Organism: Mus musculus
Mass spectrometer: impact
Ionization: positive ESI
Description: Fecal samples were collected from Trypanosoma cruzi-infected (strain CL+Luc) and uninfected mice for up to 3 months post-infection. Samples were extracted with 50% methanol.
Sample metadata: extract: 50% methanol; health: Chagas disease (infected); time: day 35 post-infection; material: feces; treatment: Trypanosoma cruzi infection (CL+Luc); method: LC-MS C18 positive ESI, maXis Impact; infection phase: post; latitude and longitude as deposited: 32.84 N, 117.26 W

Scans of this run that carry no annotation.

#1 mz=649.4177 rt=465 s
high: 649.4171 | low: 103.0443, 117.0974, 131.0773, 157.1276, 175.1394, 233.1806, 335.2583, 389.2556, 405.2091, 463.2529, 521.2982, 579.3440, 613.3967, 620.4152, 620.9220, 637.3751, 647.4323

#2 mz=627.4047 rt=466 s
high: 627.4033 | low: 99.0882, 103.0455, 117.0978, 131.0769, 157.1134, 175.1381, 233.1798, 313.2035, 331.2115, 361.1866, 419.2243, 477.2692, 535.3120, 591.3948, 593.3536, 598.4015, 598.9040

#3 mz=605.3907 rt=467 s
high: 605.3900 | low: 103.0443, 117.0966, 131.0770, 165.0961, 166.1013, 175.1359, 233.1794, 313.2021, 317.1612, 331.2176, 375.2033, 389.2552, 433.2449, 491.2869, 549.3284, 576.3878, 576.8923

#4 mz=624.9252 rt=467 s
high: 117.0970, 175.1380, 419.2281, 598.3990, 621.4179, 622.0301 | mid: 103.0468, 147.0697, 233.1794, 303.1432, 313.2024, 361.1862, 371.2492, 477.2692, 535.3148, 591.3912, 593.3503, 598.9075

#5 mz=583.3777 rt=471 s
high: 583.3766 | low: 117.0977, 131.0763, 175.1401, 313.2054, 331.1778, 389.2176, 389.2477, 447.2608, 447.2935, 487.3223, 505.3011, 528.3447, 545.3871, 554.3728, 554.8763, 555.3844, 563.3420

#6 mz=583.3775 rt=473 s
high: 583.3775 | low: 99.0882, 117.0608, 117.0976, 157.1087, 175.1034, 175.1375, 313.2076, 331.1764, 331.2125, 389.2191, 389.2566, 447.2646, 505.3048, 554.3751, 554.8802, 555.3784, 563.3281

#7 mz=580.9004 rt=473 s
high: 389.2182, 447.2616, 505.3008, 554.3756, 554.8808 | mid: 117.0597, 117.0994, 157.1066, 157.1278, 175.1374, 233.1811, 389.2549, 390.2233, 448.2676, 555.3745, 563.3497, 577.3842, 579.3479

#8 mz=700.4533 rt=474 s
high: 700.4503 | low: 99.0880, 115.0820, 117.0968, 131.0757, 175.1378, 186.1309, 233.1791, 313.2008, 389.2545, 391.1979, 449.2355, 507.2750, 623.3617, 664.4376, 671.4614, 671.9485, 698.5132

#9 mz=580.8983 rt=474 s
high: 117.0969, 554.3742 | mid: 117.0593, 131.0739, 157.1278, 175.1375, 186.1315, 313.2016, 331.1755, 389.2163, 390.2195, 447.2590, 505.3022, 545.3611, 554.8799, 563.3394, 577.3867, 579.3675

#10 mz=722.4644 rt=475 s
high: 722.4643 | low: 103.0473, 117.0963, 131.0771, 157.1089, 175.1384, 180.0924, 186.1289, 233.1813, 319.1413, 331.2146, 389.2550, 435.2199, 447.2976, 551.3113, 609.3443, 667.3813, 693.4638

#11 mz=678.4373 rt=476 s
high: 678.4376 | low: 81.0382, 99.0875, 108.0920, 117.0963, 157.1286, 175.1380, 186.1306, 233.1790, 347.1710, 389.2541, 405.2071, 463.2522, 521.2941, 579.3372, 637.3748, 642.4215, 649.4320

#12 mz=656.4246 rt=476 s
high: 656.4242 | low: 99.0867, 117.0979, 131.0765, 157.1108, 175.1381, 233.1799, 313.2054, 389.2532, 419.2285, 477.2711, 593.3525, 620.4185, 620.9149, 627.4156, 627.9279, 651.3956, 653.3915

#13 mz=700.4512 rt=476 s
high: 700.4498 | low: 87.0508, 103.0463, 117.0979, 131.0782, 157.1081, 175.1391, 233.1781, 333.1527, 371.2393, 389.2516, 449.2367, 507.2776, 565.3209, 623.3597, 671.4486, 681.4042, 682.4088

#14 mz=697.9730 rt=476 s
high: 117.0982, 175.1375, 694.4619, 694.9650 | mid: 99.0859, 115.0814, 131.0767, 157.1282, 233.1795, 333.1570, 371.2489, 389.2489, 391.1942, 447.2939, 671.4365, 681.3983, 693.9587, 695.4669

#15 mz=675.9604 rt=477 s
high: 117.0964, 175.1377, 233.1777, 672.4537 | mid: 99.0863, 103.0441, 115.0818, 131.0770, 157.1107, 157.1272, 313.1983, 347.1719, 389.2560, 405.2116, 521.2949, 579.3337, 637.3823, 672.9543

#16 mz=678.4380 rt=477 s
high: 678.4370 | low: 117.0969, 157.1112, 157.1270, 175.1376, 233.1782, 255.1618, 313.2000, 331.2123, 347.1690, 389.2536, 405.2122, 447.2968, 463.2553, 521.2960, 579.3337, 637.3755, 649.4340

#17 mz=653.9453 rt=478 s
high: 117.0979, 175.1371, 419.2278, 535.3117, 627.4259, 650.4249, 651.3917 | mid: 157.1074, 157.1273, 186.1304, 233.1792, 331.2124, 361.1867, 389.2512, 477.2660, 593.3491, 620.4079, 627.9178

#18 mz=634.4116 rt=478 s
high: 634.4105 | low: 99.0872, 103.0452, 117.0960, 131.0747, 157.1294, 175.1378, 233.1811, 313.2013, 317.1572, 375.2017, 389.2532, 433.2465, 549.3277, 605.4106, 605.9077, 607.3680, 631.4178

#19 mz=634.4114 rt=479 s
high: 634.4111 | low: 99.0870, 103.0459, 115.0836, 117.0968, 175.1365, 233.1781, 313.2029, 331.2140, 375.2002, 389.2528, 433.2455, 491.2811, 549.3257, 598.4029, 605.4120, 605.9104, 607.3656

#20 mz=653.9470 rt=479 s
high: 99.0878, 103.0463, 117.0975, 157.1101, 157.1259, 175.1394, 233.1779, 313.2000, 361.1838, 419.2270, 477.2660, 535.3123, 593.3488, 627.4210, 650.4354, 650.9365, 651.4001, 652.4060

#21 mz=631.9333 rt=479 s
high: 103.0450, 117.0972, 157.1272, 175.1388, 233.1790, 375.2039, 389.2562, 433.2408, 491.2831, 549.3248, 605.4126, 605.9093, 628.4164 | mid: 108.0922, 115.0805, 186.1307, 331.2131, 447.3004

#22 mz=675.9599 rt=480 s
high: 117.0964, 175.1384, 672.4483, 672.9556 | mid: 87.0520, 103.0440, 186.1315, 233.1821, 331.2113, 347.1635, 371.2383, 389.2485, 447.2970, 463.2542, 638.3828, 649.4258, 649.9297, 673.4325

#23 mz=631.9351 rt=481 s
high: 117.0984, 175.1385, 375.2020, 491.2830 | mid: 103.0459, 115.0808, 157.1088, 157.1277, 186.1279, 233.1792, 313.1999, 317.1625, 389.2529, 433.2440, 549.3223, 605.4081, 605.9159, 607.3723

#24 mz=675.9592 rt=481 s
high: 117.0964, 175.1366, 233.1813, 672.4495, 672.9553 | mid: 87.0491, 99.0862, 103.0455, 115.0823, 131.0771, 291.2195, 389.2491, 405.2079, 521.2936, 637.3802, 642.4272, 649.4315, 673.4441

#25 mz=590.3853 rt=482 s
high: 554.3754, 590.3859 | mid: 117.0974, 131.0759, 554.8762, 555.3809 | low: 175.1406, 389.2482, 447.2940, 532.6838, 569.3199, 587.3929, 587.5569

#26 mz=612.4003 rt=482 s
high: 612.3970 | low: 87.0512, 99.0872, 117.0969, 131.0753, 175.1385, 233.1797, 279.2378, 371.2447, 389.2165, 389.2482, 447.2508, 447.2902, 505.2963, 552.3728, 576.8844, 583.3958, 583.8917

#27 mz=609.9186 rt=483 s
high: 117.0968, 157.1102, 175.1376, 331.1758, 389.2227, 447.2629, 583.3948, 583.8977, 606.4012, 607.0663, 607.4030 | mid: 117.0609, 131.0729, 233.1764, 331.2129, 389.2532, 548.0331, 563.3443

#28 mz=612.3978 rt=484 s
high: 612.3979 | low: 87.0520, 117.0607, 117.0974, 157.1096, 175.1371, 184.0782, 233.1772, 313.2002, 331.1756, 389.2177, 390.2514, 447.2560, 505.3035, 563.3427, 583.3940, 583.8988, 584.3971

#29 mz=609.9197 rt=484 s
high: 87.0514, 117.0587, 117.0975, 175.1382, 233.1807, 389.2196, 447.2589, 447.2917, 505.3015, 506.3059, 583.3943, 583.8965, 584.3949, 606.4114 | mid: 157.1268, 186.1279, 389.2569, 607.0630

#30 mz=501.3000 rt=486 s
high: 499.3415, 501.2994 | low: 136.0585, 498.3669

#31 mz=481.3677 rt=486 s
high: 479.3175, 481.3686 | mid: 165.0966 | low: 149.1374, 159.1212, 166.1011, 187.0793, 191.1150, 211.0822, 321.2804, 331.2593, 478.3029

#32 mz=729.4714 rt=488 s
high: 729.4718 | low: 117.0978, 157.1073, 157.1262, 175.1383, 186.1296, 233.1792, 313.2038, 331.2132, 389.2506, 391.1929, 447.2943, 449.2404, 505.3410, 507.2766, 565.3179, 623.3609, 681.4009

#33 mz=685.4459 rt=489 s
high: 685.4463 | low: 103.0448, 108.0921, 117.0973, 157.1276, 175.1373, 186.1290, 233.1807, 331.2139, 361.1860, 389.2563, 419.2289, 447.2966, 477.2698, 535.3128, 593.3530, 594.3549, 651.3906

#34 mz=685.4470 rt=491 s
high: 685.4453 | low: 99.0861, 103.0452, 117.0976, 157.1103, 157.1268, 175.1391, 186.1286, 233.1795, 361.1888, 389.2500, 419.2315, 447.2945, 477.2701, 535.3156, 593.3580, 651.3968, 656.4445

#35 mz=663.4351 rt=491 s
high: 663.4327 | low: 99.0872, 103.0454, 117.0969, 157.1113, 175.1383, 186.1296, 313.2057, 375.2017, 389.2510, 433.2412, 447.2920, 491.2817, 549.3271, 607.3691, 634.4294, 634.9291, 661.4562

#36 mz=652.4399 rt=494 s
high: 337.2747, 649.4339 | mid: 103.0452, 115.0822, 117.0966, 157.1101, 157.1267, 161.0887, 175.1367, 233.1800, 338.2764, 433.2468, 491.2863, 549.3269, 607.3721, 648.9199, 649.9138, 650.4195

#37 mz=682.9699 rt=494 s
high: 679.4584, 679.9633 | mid: 87.0531, 103.0469, 115.0811, 117.0978, 157.1111, 157.1265, 175.1380, 233.1787, 477.2737, 535.3148, 593.3479, 649.9262, 651.3956, 656.4492, 680.4532, 681.4553

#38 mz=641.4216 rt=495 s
high: 641.4188 | low: 81.0385, 99.0878, 117.0619, 117.0970, 175.1385, 233.1798, 313.2004, 389.2530, 447.2549, 447.2932, 487.3254, 563.3503, 581.3829, 612.4172, 612.9106, 613.4227, 621.3804

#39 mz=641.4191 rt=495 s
high: 641.4189 | low: 117.0611, 117.0968, 175.1367, 233.1787, 313.2029, 331.2125, 389.2214, 447.2606, 447.2939, 505.3030, 563.3366, 581.3763, 581.7196, 612.4160, 612.9191, 613.4185, 621.3763

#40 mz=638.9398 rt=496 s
high: 117.0968, 157.1283, 175.1402, 389.2201, 389.2441, 447.2602, 612.4176, 612.9189, 621.3803, 635.4114 | mid: 117.0589, 157.1074, 233.1806, 313.2018, 331.1770, 331.2179, 505.3021, 635.7343

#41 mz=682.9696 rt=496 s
high: 679.4565, 679.9588 | mid: 87.0515, 115.0816, 117.0979, 131.0774, 175.1333, 186.1292, 389.2561, 477.2669, 535.3113, 593.3524, 652.3995, 678.9592, 679.4053, 680.4584, 680.9722, 681.4003

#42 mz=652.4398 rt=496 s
high: 99.0870, 115.0811, 117.0957, 157.1266, 175.1398, 337.2761, 491.2839, 648.9177, 649.4099, 649.9185, 650.0690, 650.4160, 650.7544 | mid: 89.0665, 103.0451, 419.2692, 549.3253, 596.4049

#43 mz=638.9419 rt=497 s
high: 117.0599, 117.0972, 175.1386, 233.1790, 389.2187, 389.2512, 447.2573, 447.3025, 505.3006, 612.4195, 612.9197, 621.3824, 635.4396, 635.7360 | mid: 115.0830, 313.2017, 563.3373, 635.9247

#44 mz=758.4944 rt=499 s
high: 758.4919 | low: 103.0460, 115.0809, 117.0972, 157.1089, 157.1289, 175.1379, 186.1270, 233.1785, 313.2011, 389.2527, 391.1978, 447.2943, 449.2458, 565.3160, 623.3577, 681.4087, 739.4483

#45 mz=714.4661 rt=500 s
high: 714.4659 | low: 87.0519, 103.0466, 115.0819, 117.0977, 175.1375, 186.1259, 233.1801, 361.1839, 389.2537, 419.2269, 447.2954, 477.2696, 505.3364, 535.3099, 593.3487, 651.3977, 709.4319

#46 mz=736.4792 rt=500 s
high: 736.4797 | low: 87.0511, 103.0447, 117.0968, 157.1079, 157.1276, 175.1384, 186.1292, 215.1483, 233.1797, 389.2545, 447.2955, 505.3345, 521.2945, 579.3369, 637.3770, 695.4246, 696.4241

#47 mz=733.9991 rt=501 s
high: 103.0455, 117.0968, 175.1376, 233.1775, 389.2511, 447.2954, 695.4181, 730.4924, 730.9921 | mid: 87.0527, 99.0862, 115.0799, 157.1268, 186.1304, 191.0975, 313.2030, 347.1724, 405.2132

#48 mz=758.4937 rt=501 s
high: 758.4929 | mid: 117.0977 | low: 99.0869, 157.1094, 157.1273, 175.1394, 186.1292, 233.1805, 371.2434, 389.2544, 391.1996, 447.2970, 449.2338, 507.2802, 565.3203, 623.3574, 681.4052, 739.4404

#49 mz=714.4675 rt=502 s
high: 714.4660 | low: 99.0881, 103.0457, 117.0965, 157.1081, 175.1374, 186.1285, 233.1797, 313.1989, 361.1862, 389.2524, 419.2263, 447.2925, 477.2709, 535.3100, 593.3575, 651.3942, 709.4407

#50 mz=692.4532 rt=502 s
high: 692.4530 | low: 103.0453, 117.0970, 157.1062, 175.1383, 186.1289, 233.1789, 313.2001, 331.2115, 375.2039, 389.2534, 433.2436, 447.2943, 491.2851, 549.3224, 607.3674, 663.4474, 665.4103

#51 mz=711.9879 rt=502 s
high: 115.0820, 117.0971, 157.1269, 175.1378, 233.1800, 361.1874, 389.2516, 419.2243, 447.2959, 651.3915, 708.4655, 709.1304, 709.4416 | mid: 103.0447, 108.0926, 157.1079, 535.3086, 593.3426

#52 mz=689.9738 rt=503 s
high: 99.0866, 103.0451, 117.0972, 157.1268, 175.1378, 186.1288, 233.1795, 331.2125, 375.2031, 389.2545, 433.2425, 447.2970, 491.2892, 505.3371, 549.3280, 607.3659, 663.4488, 665.4086

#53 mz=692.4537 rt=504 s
high: 692.4537 | low: 103.0454, 117.0974, 157.1086, 161.0856, 175.1375, 186.1289, 313.2008, 331.2175, 375.2011, 389.2542, 433.2430, 447.2959, 491.2864, 549.3275, 607.3710, 663.4544, 665.4103

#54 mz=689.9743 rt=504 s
high: 117.0977, 157.1087, 157.1290, 175.1389, 186.1292, 233.1800, 313.2019, 389.2523, 433.2416, 447.2985, 491.2842, 607.3635, 665.4124 | mid: 103.0457, 375.2040, 549.3331, 663.9534, 686.4609

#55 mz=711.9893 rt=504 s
high: 117.0961, 175.1388, 708.4835, 708.7935, 708.9779, 709.1246, 709.4592 | mid: 99.0870, 147.0708, 157.1083, 157.1284, 186.1317, 389.2549, 419.2288, 477.2735, 535.3122, 707.9704, 709.7894

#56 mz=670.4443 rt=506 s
high: 670.4399 | low: 87.0511, 117.0610, 117.0968, 157.1093, 175.1380, 233.1772, 331.2130, 389.2156, 389.2548, 447.2529, 447.2904, 505.3033, 563.3395, 621.3906, 641.4349, 641.9395, 667.4878

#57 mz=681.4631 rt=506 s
high: 175.1369, 679.4410, 679.7773 | mid: 89.0670, 99.0873, 115.0807, 117.0971, 133.0888, 157.1273, 375.1993, 549.3219, 607.3807, 620.0811, 620.7476, 665.4076, 678.4299, 678.9385, 679.0876

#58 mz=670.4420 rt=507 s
high: 670.4402 | low: 99.0867, 117.0621, 117.0975, 175.1016, 175.1397, 233.1820, 313.2012, 389.2105, 389.2545, 447.2577, 447.2973, 505.2976, 505.3338, 563.3425, 621.3881, 641.4356, 641.9413

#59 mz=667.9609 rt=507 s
high: 117.0966, 175.1372, 389.2151, 447.2579, 505.3004, 641.4330, 664.7680, 665.1005, 665.4340 | mid: 99.0876, 117.0615, 186.1286, 389.2495, 447.2946, 563.3377, 621.3864, 641.9355, 665.7690

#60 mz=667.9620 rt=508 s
high: 117.0970, 664.7625, 665.0984, 665.4337 | mid: 117.0592, 157.1275, 175.1383, 233.1798, 389.2184, 389.2521, 447.2598, 447.2954, 505.3076, 563.3448, 641.4352, 641.9385, 664.4539, 665.7689

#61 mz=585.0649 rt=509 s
high: 89.0673, 99.0870, 115.0807, 117.0974, 175.1358, 313.1985, 331.2104, 371.2435, 389.2532, 429.2831, 447.2941, 448.3015, 495.2844, 505.3322, 563.3839, 581.7006, 582.3739, 583.3860

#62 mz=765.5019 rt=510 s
high: 765.5006 | mid: 117.0971 | low: 99.0880, 103.0466, 175.1384, 186.1296, 233.1787, 313.2017, 331.2157, 347.1704, 389.2534, 447.2943, 463.2537, 505.3403, 521.2971, 637.3748, 695.4169, 753.4604

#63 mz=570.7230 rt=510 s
high: 117.0968, 175.1371, 313.1995, 389.2513, 393.2088, 447.2912, 505.3343, 509.3032, 567.3400, 568.3708 | mid: 89.0662, 133.0941, 331.2120, 353.2105, 429.2918, 440.2729, 460.8078, 465.2387

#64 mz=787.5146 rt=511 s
high: 787.5147 | mid: 117.0981 | low: 87.0499, 99.0858, 157.1090, 157.1285, 158.0795, 175.1389, 186.1287, 233.1810, 333.1548, 389.2522, 447.2958, 449.2381, 505.3391, 623.3675, 681.3999, 739.4499

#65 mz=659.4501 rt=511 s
high: 99.0884, 115.0812, 117.0614, 117.0974, 157.1294, 175.1379, 233.1805, 389.2501, 447.2548, 447.2948, 563.3526, 659.4446 | mid: 319.1765, 505.3102, 605.4022, 621.3937, 656.4385, 657.4388

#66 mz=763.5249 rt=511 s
high: 99.0873, 117.0970, 157.1109, 157.1269, 175.1386, 186.1290, 233.1790, 389.2532, 579.3370, 637.3785, 753.4638 | mid: 87.0514, 115.0819, 447.2941, 505.3358, 521.2964, 563.3742, 695.4199

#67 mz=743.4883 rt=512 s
high: 743.4872 | low: 103.0455, 117.0973, 157.1101, 175.1379, 186.1302, 233.1784, 331.2100, 361.1844, 389.2572, 419.2284, 447.2963, 505.3361, 535.3110, 563.3780, 593.3535, 651.3922, 709.4355

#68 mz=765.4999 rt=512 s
high: 765.5000 | low: 99.0878, 103.0460, 117.0961, 157.1120, 175.1384, 186.1286, 233.1774, 331.2099, 389.2525, 447.2961, 463.2510, 521.3015, 579.3356, 637.3774, 695.4188, 753.4645, 754.4703

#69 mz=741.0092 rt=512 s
high: 117.0976, 157.1104, 157.1252, 175.1374, 233.1793, 389.2507, 419.2281, 447.2947, 505.3375, 651.3901, 737.5024 | mid: 108.0929, 147.0722, 186.1297, 477.2745, 535.3077, 593.3617, 709.4330

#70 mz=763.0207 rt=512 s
high: 108.0931, 117.0969, 157.1096, 175.1387, 233.1788, 463.2579, 759.5079, 760.0095 | mid: 103.0463, 115.0810, 347.1686, 389.2519, 405.2138, 505.3334, 521.2948, 637.3852, 695.4131, 753.4598

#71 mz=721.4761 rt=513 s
high: 721.4739 | low: 115.0820, 117.0973, 157.1091, 161.0878, 175.1386, 186.1269, 233.1795, 375.2017, 389.2539, 433.2438, 447.2955, 491.2835, 505.3443, 549.3279, 607.3657, 665.4093, 692.4763

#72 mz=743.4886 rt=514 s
high: 743.4878 | low: 103.0456, 117.0974, 157.1084, 157.1306, 175.1391, 186.1298, 233.1793, 313.2052, 361.1848, 389.2531, 419.2298, 447.2978, 477.2674, 505.3332, 535.3104, 651.3923, 709.4387

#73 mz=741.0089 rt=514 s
high: 99.0872, 103.0454, 115.0821, 117.0981, 157.1288, 175.1383, 233.1783, 389.2544, 419.2266, 447.2957, 505.3410, 535.3141, 593.3495, 651.3975, 737.4984, 737.9991 | mid: 186.1293, 477.2708

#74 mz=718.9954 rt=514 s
high: 103.0457, 117.0969, 157.1283, 175.1373, 389.2544, 447.2976, 665.4059 | mid: 99.0858, 161.0871, 186.1288, 233.1810, 313.2029, 375.2034, 433.2472, 491.2839, 549.3275, 563.3768, 607.3688
